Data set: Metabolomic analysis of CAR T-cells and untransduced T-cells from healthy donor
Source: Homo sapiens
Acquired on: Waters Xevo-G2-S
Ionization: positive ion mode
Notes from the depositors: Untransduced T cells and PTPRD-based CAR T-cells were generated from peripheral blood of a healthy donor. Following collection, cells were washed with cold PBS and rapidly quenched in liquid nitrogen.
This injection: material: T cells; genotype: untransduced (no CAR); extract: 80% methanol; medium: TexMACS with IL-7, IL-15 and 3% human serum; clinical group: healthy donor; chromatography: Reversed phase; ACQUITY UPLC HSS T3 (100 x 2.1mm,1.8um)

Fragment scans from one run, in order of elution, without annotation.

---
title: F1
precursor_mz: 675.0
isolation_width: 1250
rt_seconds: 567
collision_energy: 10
peak_list:
  - [1054.7, 22]
  - [1053.7, 42]
  - [743.5, 18]
  - [722.0, 18]
  - [721.5, 24]
  - [699.4, 20]
  - [655.4, 19]
  - [619.9, 29]
  - [619.4, 53]
  - [539.3, 20]
  - [538.8, 52]
  - [538.3, 99]
  - [279.1, 62]
  - [242.3, 18]
  - [201.1, 51]
  - [186.2, 21]
  - [136.1, 17]
  - [133.1, 15]
  - [99.0, 15]
  - [98.0, 16]
  - [97.0, 18]
  - [85.0, 100]

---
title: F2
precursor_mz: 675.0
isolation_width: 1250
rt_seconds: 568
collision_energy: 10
peak_list:
  - [1054.7, 16]
  - [1053.7, 28]
  - [743.5, 16]
  - [722.0, 22]
  - [721.5, 32]
  - [699.4, 17]
  - [655.4, 19]
  - [619.9, 16]
  - [619.4, 27]
  - [538.8, 38]
  - [538.3, 77]
  - [331.2, 23]
  - [279.1, 58]
  - [242.3, 19]
  - [210.2, 21]
  - [201.1, 50]
  - [186.2, 20]
  - [136.1, 19]
  - [125.0, 17]
  - [98.0, 16]
  - [97.0, 18]
  - [85.0, 100]

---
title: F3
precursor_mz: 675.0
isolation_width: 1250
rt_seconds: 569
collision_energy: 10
peak_list:
  - [1053.7, 14]
  - [722.0, 21]
  - [721.5, 31]
  - [699.4, 14]
  - [655.4, 17]
  - [650.4, 14]
  - [538.8, 19]
  - [538.3, 36]
  - [331.2, 49]
  - [314.2, 13]
  - [279.1, 54]
  - [268.2, 26]
  - [242.3, 19]
  - [210.2, 41]
  - [201.1, 50]
  - [186.2, 19]
  - [136.1, 19]
  - [125.0, 15]
  - [99.0, 15]
  - [98.0, 15]
  - [97.0, 18]
  - [85.0, 100]

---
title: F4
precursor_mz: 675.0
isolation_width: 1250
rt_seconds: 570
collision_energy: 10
peak_list:
  - [729.5, 16]
  - [722.5, 12]
  - [722.0, 19]
  - [721.5, 27]
  - [655.4, 19]
  - [538.3, 19]
  - [331.2, 64]
  - [314.2, 19]
  - [286.2, 15]
  - [279.1, 55]
  - [268.2, 33]
  - [242.3, 19]
  - [210.2, 53]
  - [201.1, 50]
  - [186.2, 21]
  - [136.1, 20]
  - [125.0, 15]
  - [107.0, 14]
  - [99.0, 15]
  - [98.0, 15]
  - [97.0, 18]
  - [85.0, 100]

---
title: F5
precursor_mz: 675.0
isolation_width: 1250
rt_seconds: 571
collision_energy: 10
peak_list:
  - [729.5, 18]
  - [721.4, 19]
  - [655.4, 17]
  - [388.2, 13]
  - [387.2, 67]
  - [332.2, 14]
  - [331.2, 66]
  - [314.2, 19]
  - [286.2, 14]
  - [279.1, 55]
  - [268.2, 32]
  - [242.3, 21]
  - [210.2, 53]
  - [201.1, 52]
  - [186.2, 21]
  - [136.1, 19]
  - [125.0, 16]
  - [107.0, 13]
  - [99.0, 16]
  - [98.0, 16]
  - [97.0, 18]
  - [85.0, 100]

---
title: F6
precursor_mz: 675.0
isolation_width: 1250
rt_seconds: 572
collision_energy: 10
peak_list:
  - [729.5, 8]
  - [721.4, 6]
  - [655.4, 7]
  - [641.4, 8]
  - [491.3, 8]
  - [388.2, 20]
  - [387.2, 100]
  - [331.2, 28]
  - [314.2, 8]
  - [279.1, 24]
  - [268.2, 13]
  - [242.3, 9]
  - [215.1, 7]
  - [210.2, 25]
  - [201.1, 22]
  - [186.2, 9]
  - [136.1, 8]
  - [125.0, 7]
  - [99.0, 7]
  - [98.0, 7]
  - [97.0, 7]
  - [85.0, 42]

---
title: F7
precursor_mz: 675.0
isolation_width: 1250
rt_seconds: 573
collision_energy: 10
peak_list:
  - [743.5, 6]
  - [729.5, 5]
  - [641.9, 7]
  - [641.4, 13]
  - [609.4, 7]
  - [491.3, 8]
  - [388.2, 19]
  - [387.2, 100]
  - [331.2, 21]
  - [314.2, 6]
  - [279.1, 18]
  - [268.2, 11]
  - [242.3, 7]
  - [215.1, 7]
  - [210.2, 18]
  - [201.1, 17]
  - [186.2, 7]
  - [136.1, 6]
  - [107.0, 5]
  - [99.0, 5]
  - [97.0, 5]
  - [85.0, 32]

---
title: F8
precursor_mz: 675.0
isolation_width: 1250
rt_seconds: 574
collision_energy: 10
peak_list:
  - [743.5, 10]
  - [641.9, 12]
  - [641.4, 22]
  - [609.4, 9]
  - [560.4, 13]
  - [549.3, 11]
  - [491.3, 7]
  - [388.2, 19]
  - [387.2, 100]
  - [331.2, 23]
  - [279.1, 26]
  - [268.2, 12]
  - [242.3, 11]
  - [210.2, 19]
  - [201.1, 24]
  - [186.2, 11]
  - [136.1, 9]
  - [125.0, 7]
  - [99.0, 8]
  - [98.0, 7]
  - [97.0, 8]
  - [85.0, 47]

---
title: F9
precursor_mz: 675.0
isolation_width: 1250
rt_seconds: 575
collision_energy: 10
peak_list:
  - [1098.7, 17]
  - [1097.7, 31]
  - [744.0, 18]
  - [743.5, 27]
  - [641.9, 21]
  - [641.4, 34]
  - [560.9, 45]
  - [560.4, 82]
  - [549.3, 28]
  - [388.2, 20]
  - [387.2, 97]
  - [331.2, 30]
  - [279.1, 57]
  - [242.3, 27]
  - [210.2, 21]
  - [201.1, 53]
  - [186.2, 24]
  - [136.1, 17]
  - [125.0, 18]
  - [98.0, 16]
  - [97.0, 18]
  - [85.0, 100]

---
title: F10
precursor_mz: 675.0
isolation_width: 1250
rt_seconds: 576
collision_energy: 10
peak_list:
  - [1098.7, 16]
  - [1097.7, 30]
  - [744.0, 18]
  - [743.5, 26]
  - [641.4, 19]
  - [561.4, 16]
  - [560.9, 49]
  - [560.4, 92]
  - [549.3, 19]
  - [387.2, 41]
  - [331.2, 15]
  - [279.1, 57]
  - [242.3, 28]
  - [201.1, 53]
  - [186.2, 24]
  - [160.1, 15]
  - [136.1, 20]
  - [125.0, 16]
  - [99.0, 16]
  - [98.0, 16]
  - [97.0, 19]
  - [85.0, 100]

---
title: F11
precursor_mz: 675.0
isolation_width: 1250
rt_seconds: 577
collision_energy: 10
peak_list:
  - [1097.7, 18]
  - [744.0, 12]
  - [743.5, 21]
  - [611.4, 14]
  - [560.9, 29]
  - [560.4, 55]
  - [523.4, 18]
  - [387.2, 26]
  - [327.2, 14]
  - [279.1, 56]
  - [242.3, 28]
  - [201.1, 49]
  - [186.2, 24]
  - [160.1, 13]
  - [136.1, 19]
  - [125.0, 15]
  - [107.0, 14]
  - [104.0, 11]
  - [99.0, 16]
  - [98.0, 15]
  - [97.0, 17]
  - [85.0, 100]

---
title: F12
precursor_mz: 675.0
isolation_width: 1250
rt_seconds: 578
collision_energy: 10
peak_list:
  - [743.5, 18]
  - [699.5, 13]
  - [658.4, 13]
  - [611.4, 13]
  - [560.9, 13]
  - [560.4, 24]
  - [523.4, 13]
  - [387.2, 16]
  - [327.2, 16]
  - [280.1, 12]
  - [279.1, 58]
  - [242.3, 31]
  - [201.1, 53]
  - [186.2, 25]
  - [139.0, 11]
  - [136.1, 21]
  - [125.0, 15]
  - [107.0, 13]
  - [99.0, 16]
  - [98.0, 14]
  - [97.0, 16]
  - [85.0, 100]
